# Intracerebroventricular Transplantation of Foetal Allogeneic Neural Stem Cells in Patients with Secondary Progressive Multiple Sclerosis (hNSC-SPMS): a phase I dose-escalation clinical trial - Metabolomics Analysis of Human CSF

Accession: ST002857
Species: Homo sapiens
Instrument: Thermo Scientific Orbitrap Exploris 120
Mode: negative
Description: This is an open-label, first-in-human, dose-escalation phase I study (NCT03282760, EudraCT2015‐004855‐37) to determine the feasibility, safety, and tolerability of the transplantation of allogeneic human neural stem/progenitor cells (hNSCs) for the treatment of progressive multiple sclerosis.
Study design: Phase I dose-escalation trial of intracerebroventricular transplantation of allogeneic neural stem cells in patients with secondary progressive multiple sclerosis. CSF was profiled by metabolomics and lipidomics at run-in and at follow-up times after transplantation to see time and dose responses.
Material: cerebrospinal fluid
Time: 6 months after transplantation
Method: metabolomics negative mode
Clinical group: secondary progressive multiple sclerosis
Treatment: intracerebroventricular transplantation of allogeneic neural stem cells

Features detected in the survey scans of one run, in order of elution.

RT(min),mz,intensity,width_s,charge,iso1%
2.45,282.9951,1.7e5,2,-,-
2.46,433.0664,1.5e6,1,-,-
2.46,523.0620,1.3e6,1,1,28
2.46,523.1164,1.0e6,1,1,28
2.46,445.0847,8.6e5,1,1,30
2.46,302.0050,8.0e5,1,-,-
2.46,316.0796,6.5e5,3,-,-
2.46,433.0121,5.0e5,2,-,-
2.46,773.2043,3.0e5,3,1,73
2.46,419.0509,2.6e5,2,-,-
2.46,134.8947,1.4e6,7,-,-
2.46,228.9661,7.2e5,1,-,-
2.46,503.0655,6.0e5,1,-,-
2.46,136.8917,4.8e5,7,-,-
2.46,93.0198,4.5e5,1,-,-
2.46,561.0357,4.5e5,2,-,-
2.46,857.0926,3.5e5,4,1,67
2.46,421.3090,3.1e5,2,-,-
2.46,285.0651,2.0e5,2,-,-
2.46,819.1373,1.8e5,2,-,-
2.46,797.1263,1.6e5,1,-,-
2.46,132.8679,1.5e6,16,-,-
2.46,505.0514,7.1e5,3,-,-
2.46,431.3014,6.4e5,3,-,-
2.46,134.8661,5.3e5,17,-,-
2.46,431.3377,3.5e5,3,-,-
2.46,136.8631,3.2e5,2,-,-
2.46,613.0756,2.5e5,1,-,-
2.46,127.8973,1.0e5,3,-,-
2.47,731.0666,1.2e6,4,1,44
2.47,445.3535,5.3e5,3,-,-
2.47,299.2592,3.9e5,2,-,-
2.47,529.4659,2.3e5,1,-,-
2.47,823.1145,1.7e5,1,-,-
2.47,822.1169,1.4e5,2,-,-
2.47,954.1231,1.2e5,3,-,-
2.48,349.0552,1.8e5,6,-,-
2.48,307.1944,1.6e5,6,-,-
2.48,66.0098,1.0e5,1,-,-
2.48,121.0296,9.7e4,3,-,-
2.48,432.0323,9.5e4,3,-,-
2.48,316.0568,5.0e5,1,-,-
2.48,352.2062,2.5e5,2,-,-
2.48,306.1965,1.9e5,3,-,-
2.48,734.0651,1.6e5,6,-,-
2.48,112.9551,9.4e4,5,-,-
2.48,749.0766,8.2e4,1,-,-
2.48,793.1679,6.5e4,3,-,-
2.49,427.0673,5.8e5,2,1,21
2.49,65.0145,4.0e5,5,-,-
2.49,659.0269,2.4e5,1,1,42
2.49,775.2018,2.3e5,2,1,62
2.49,301.0410,2.0e5,4,-,-
2.49,785.0540,1.9e5,1,1,63
2.49,357.0682,1.7e5,3,-,-
2.49,804.5744,1.4e5,6,-,-
2.49,467.1234,1.2e5,5,-,-
2.49,107.9233,8.9e4,5,-,-
2.49,126.9359,7.6e4,5,-,-
2.49,793.5578,7.1e4,5,-,-
2.50,450.0928,4.0e5,2,1,30
2.50,463.1130,1.9e5,1,-,-
2.50,227.0045,1.6e5,3,-,-
2.50,113.0244,7.4e4,2,-,-
2.50,430.1030,2.1e5,1,-,-
2.50,214.8593,1.7e5,6,-,-
2.50,449.1233,1.2e5,2,-,-
2.50,469.2832,1.2e5,4,-,-
2.50,391.2888,1.2e5,4,-,-
2.50,477.1288,1.1e5,3,-,-
2.50,115.0401,1.1e5,4,-,-
2.50,835.1686,9.6e4,1,-,-
2.50,71.0139,8.8e4,5,-,-
2.50,535.0984,7.4e4,3,-,-
2.50,534.3543,6.5e4,2,-,-
2.51,417.3406,4.0e5,7,1,34
2.51,271.2279,3.0e5,1,-,-
2.51,778.5600,1.5e5,5,-,-
2.51,269.2122,1.3e5,2,-,-
2.51,84.9512,1.0e5,5,-,-
2.51,509.2612,8.9e4,4,-,-
2.51,875.4939,8.8e4,5,-,-
2.51,831.5956,8.5e4,5,-,-
2.51,881.0835,8.5e4,1,-,-
2.51,351.2028,1.5e6,6,-,-
2.51,341.1740,1.1e6,7,1,16
2.51,445.0847,8.3e5,2,-,-
2.51,559.0388,8.2e5,1,1,38
2.51,391.3149,7.9e5,5,-,-
2.51,366.2686,5.5e5,6,-,-
2.51,579.1249,4.0e5,2,1,43
2.51,510.0597,3.5e5,1,1,42
2.51,487.0345,3.5e5,2,1,27
2.51,327.0942,2.3e5,1,-,-
2.51,461.1160,2.3e5,7,-,-
2.51,403.3248,2.1e5,5,-,-
2.51,672.1491,2.1e5,2,1,46
2.51,451.0576,2.0e5,2,-,-
2.51,725.1049,2.0e5,1,1,56
2.51,326.1878,1.8e5,7,-,-
